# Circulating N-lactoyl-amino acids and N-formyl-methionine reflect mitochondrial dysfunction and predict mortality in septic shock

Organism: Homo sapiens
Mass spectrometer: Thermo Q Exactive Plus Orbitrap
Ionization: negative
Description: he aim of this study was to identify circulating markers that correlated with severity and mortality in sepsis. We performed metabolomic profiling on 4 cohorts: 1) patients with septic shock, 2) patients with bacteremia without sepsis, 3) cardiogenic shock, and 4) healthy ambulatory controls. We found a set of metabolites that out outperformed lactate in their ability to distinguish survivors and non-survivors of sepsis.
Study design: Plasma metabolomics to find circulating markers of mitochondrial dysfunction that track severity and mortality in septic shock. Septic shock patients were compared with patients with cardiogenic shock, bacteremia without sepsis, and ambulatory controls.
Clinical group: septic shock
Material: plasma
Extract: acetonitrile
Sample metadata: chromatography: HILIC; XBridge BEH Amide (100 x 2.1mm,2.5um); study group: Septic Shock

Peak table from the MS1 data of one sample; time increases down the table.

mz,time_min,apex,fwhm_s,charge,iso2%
313.120,3.26,1.9e5,15,-,-
353.091,3.26,1.8e5,12,-,-
284.775,3.26,1.5e5,14,-,-
204.030,3.26,1.3e5,18,-,-
212.839,3.26,1.3e5,14,-,-
172.993,3.26,1.3e5,14,-,-
272.795,3.26,1.2e5,15,-,-
240.029,3.26,1.2e5,12,-,-
275.036,3.26,1.1e5,15,-,-
271.041,3.26,1.0e5,14,-,-
353.056,3.26,1.0e5,15,-,-
137.892,3.26,1.0e5,16,-,-
286.772,3.26,9.9e4,13,-,-
180.970,3.26,9.7e4,13,-,-
130.957,3.26,9.3e4,36,-,-
268.065,3.26,8.7e4,14,-,-
148.034,3.26,8.0e4,6,-,-
361.151,3.26,7.5e4,14,-,-
223.036,3.26,7.4e4,16,-,-
315.164,3.26,7.3e4,7,-,-
342.734,3.26,7.1e4,10,-,-
704.184,3.26,5.9e4,13,-,-
148.019,3.26,5.6e4,8,-,-
111.009,3.26,5.1e4,26,-,-
488.193,3.26,5.1e4,14,-,-
182.046,3.26,4.8e4,10,-,-
389.182,3.26,4.8e4,6,-,-
528.264,3.28,9.6e5,9,1,-
419.221,3.28,6.3e5,10,1,33
459.141,3.28,5.3e5,16,1,-
268.801,3.28,4.4e5,13,-,-
108.902,3.28,3.9e5,25,-,-
112.048,3.28,3.4e5,10,-,-
270.798,3.28,3.1e5,13,-,-
225.065,3.28,3.0e5,8,-,-
267.135,3.28,2.9e5,16,-,-
112.091,3.28,2.6e5,10,-,-
154.881,3.28,2.1e5,14,-,-
385.151,3.28,2.1e5,13,-,-
209.021,3.28,2.0e5,15,-,-
261.087,3.28,1.8e5,8,-,-
149.025,3.28,1.7e5,9,-,-
198.059,3.28,1.7e5,9,-,-
277.096,3.28,1.5e5,9,-,-
181.042,3.28,1.4e5,13,-,-
140.986,3.28,1.3e5,16,-,-
326.760,3.28,1.2e5,13,-,-
257.176,3.28,1.1e5,10,-,-
112.014,3.28,1.1e5,9,-,-
328.757,3.28,9.5e4,13,-,-
119.050,3.28,7.6e4,13,-,-
301.052,3.28,7.0e4,15,-,-
134.897,3.28,6.6e4,19,-,-
445.208,3.28,6.4e4,10,-,-
344.731,3.28,6.1e4,9,-,-
292.071,3.28,6.1e4,7,-,-
199.002,3.28,5.3e4,14,-,-
387.166,3.28,5.0e4,14,-,-
161.009,3.30,7.2e5,18,-,-
258.992,3.30,5.7e5,14,-,-
239.093,3.30,4.8e5,14,1,-
257.151,3.30,4.5e5,15,1,-
147.066,3.30,4.5e5,12,-,-
174.964,3.30,2.9e5,9,-,-
245.061,3.30,2.7e5,9,-,-
266.804,3.30,2.5e5,13,-,-
385.078,3.30,2.3e5,14,-,-
208.845,3.30,2.0e5,14,-,-
283.068,3.30,1.9e5,10,-,-
158.939,3.30,1.8e5,14,-,-
167.002,3.30,1.8e5,22,-,-
115.004,3.30,1.8e5,18,-,-
184.038,3.30,1.5e5,7,-,-
383.135,3.30,1.4e5,14,-,-
145.014,3.30,1.3e5,18,-,-
291.112,3.30,1.1e5,14,-,-
463.200,3.30,1.0e5,16,-,-
501.226,3.30,9.9e4,12,-,-
182.013,3.30,9.3e4,13,-,-
317.114,3.30,9.0e4,13,-,-
282.778,3.30,8.3e4,14,-,-
186.077,3.30,8.3e4,14,-,-
525.034,3.30,8.3e4,13,-,-
371.067,3.30,7.6e4,12,-,-
291.084,3.30,7.3e4,13,-,-
173.057,3.30,7.0e4,18,-,-
531.273,3.30,5.6e4,13,-,-
567.317,3.30,5.3e4,13,-,-
465.249,3.32,4.2e5,14,1,-
163.040,3.32,3.9e5,14,-,-
135.045,3.32,3.7e5,15,-,-
315.042,3.32,3.5e5,21,-,-
220.971,3.32,3.4e5,19,-,-
442.134,3.32,3.3e5,18,-,-
350.088,3.32,2.9e5,16,1,-
173.004,3.32,2.8e5,15,-,-
110.899,3.32,2.8e5,26,-,-
220.062,3.32,2.4e5,41,-,-
293.176,3.32,2.3e5,15,-,-
200.035,3.32,2.0e5,8,-,-
138.056,3.32,1.8e5,15,-,-
343.995,3.32,1.5e5,20,-,-
172.098,3.32,1.5e5,13,-,-
222.968,3.32,1.5e5,16,-,-
703.180,3.32,1.4e5,13,-,-
277.089,3.32,1.4e5,8,-,-
386.065,3.32,1.2e5,15,-,-
176.961,3.32,1.2e5,11,-,-
227.062,3.32,1.0e5,9,-,-
134.038,3.32,1.0e5,13,-,-
166.984,3.32,9.9e4,22,-,-
175.001,3.32,9.4e4,9,-,-
231.028,3.32,8.9e4,15,-,-
463.234,3.32,8.5e4,14,-,-
383.171,3.32,8.5e4,20,-,-
134.865,3.32,8.4e4,27,-,-
443.257,3.32,8.3e4,19,-,-
200.986,3.32,8.2e4,15,-,-
433.236,3.32,8.0e4,15,-,-
149.072,3.32,7.0e4,10,-,-
440.012,3.32,7.0e4,20,-,-
142.015,3.32,6.7e4,16,-,-
552.130,3.32,6.7e4,22,-,-
182.032,3.32,5.1e4,16,-,-
242.117,3.32,4.8e4,11,-,-
164.058,3.34,7.8e5,9,-,-
495.297,3.34,4.2e5,22,1,-
208.935,3.34,4.0e5,15,-,-
167.035,3.34,2.4e5,15,-,-
367.055,3.34,2.2e5,9,-,-
254.939,3.34,2.0e5,23,-,-
210.932,3.34,1.9e5,12,-,-
276.978,3.34,1.8e5,11,-,-
251.945,3.34,1.3e5,19,-,-
234.931,3.34,1.1e5,23,-,-
369.052,3.34,9.9e4,5,-,-
175.098,3.34,8.3e4,12,-,-
363.076,3.34,7.6e4,13,-,-
249.088,3.34,7.0e4,15,-,-
391.042,3.34,6.7e4,28,-,-
214.997,3.34,5.6e4,12,-,-
509.276,3.36,7.2e5,16,1,-
346.093,3.36,5.2e5,9,1,41
252.942,3.36,4.3e5,25,-,-
330.919,3.36,3.3e5,17,1,46
282.052,3.36,3.0e5,9,-,-
312.909,3.36,1.5e5,20,-,-
94.030,3.36,1.3e5,18,-,-
325.062,3.36,9.5e4,11,-,-
331.078,3.36,8.1e4,8,-,-
329.923,3.36,8.1e4,13,-,-
253.942,3.36,7.8e4,20,-,-
276.932,3.36,7.4e4,20,-,-
314.906,3.36,6.3e4,19,-,-
737.787,3.36,5.2e4,6,-,-
310.116,3.38,4.9e5,11,-,-
276.055,3.38,3.0e5,12,-,-
385.028,3.38,2.1e5,11,-,-
70.265,3.38,1.3e5,9,-,-
199.954,3.38,1.1e5,24,-,-
705.179,3.38,5.8e4,8,-,-
305.099,3.40,1.9e5,11,-,-
387.025,3.40,8.3e4,10,-,-
134.074,3.40,5.2e4,7,-,-
187.019,3.42,1.3e5,14,-,-
193.013,3.44,4.0e5,11,-,-
185.022,3.44,3.7e5,14,-,-
195.011,3.44,1.5e5,10,-,-
253.019,3.44,9.5e4,12,-,-
172.958,3.44,7.7e4,22,-,-
350.076,3.44,4.9e4,7,-,-
293.055,3.46,5.4e5,11,1,33
114.031,3.46,5.2e5,11,-,-
137.036,3.46,5.1e5,12,1,-
257.078,3.46,4.8e5,11,1,-
97.005,3.46,2.9e5,11,-,-
258.921,3.46,2.5e5,24,-,-
158.034,3.46,9.6e4,8,-,-
140.010,3.46,6.0e4,7,-,-
583.256,3.46,5.2e4,7,-,-
242.062,3.46,5.2e4,6,-,-
269.078,3.46,4.7e4,10,-,-
248.024,3.48,6.6e5,13,1,6
197.958,3.48,1.7e5,25,-,-
337.168,3.48,7.0e4,6,-,-
240.065,3.50,1.1e5,17,-,-
232.925,3.50,5.1e4,17,-,-
286.912,3.50,4.6e4,10,-,-
151.040,3.52,5.3e5,32,1,-
619.289,3.54,2.1e5,6,1,-
107.050,3.54,2.0e5,32,-,-
411.108,3.54,6.4e4,9,-,-
200.951,3.54,6.1e4,23,-,-
699.889,3.54,6.0e4,9,-,-
239.060,3.54,5.9e4,9,-,-
220.563,3.54,5.2e4,14,-,-
198.954,3.56,8.0e5,25,-,-
227.202,3.56,4.7e4,19,-,-
334.074,3.56,4.5e4,7,-,-
278.055,3.58,1.7e5,10,-,-
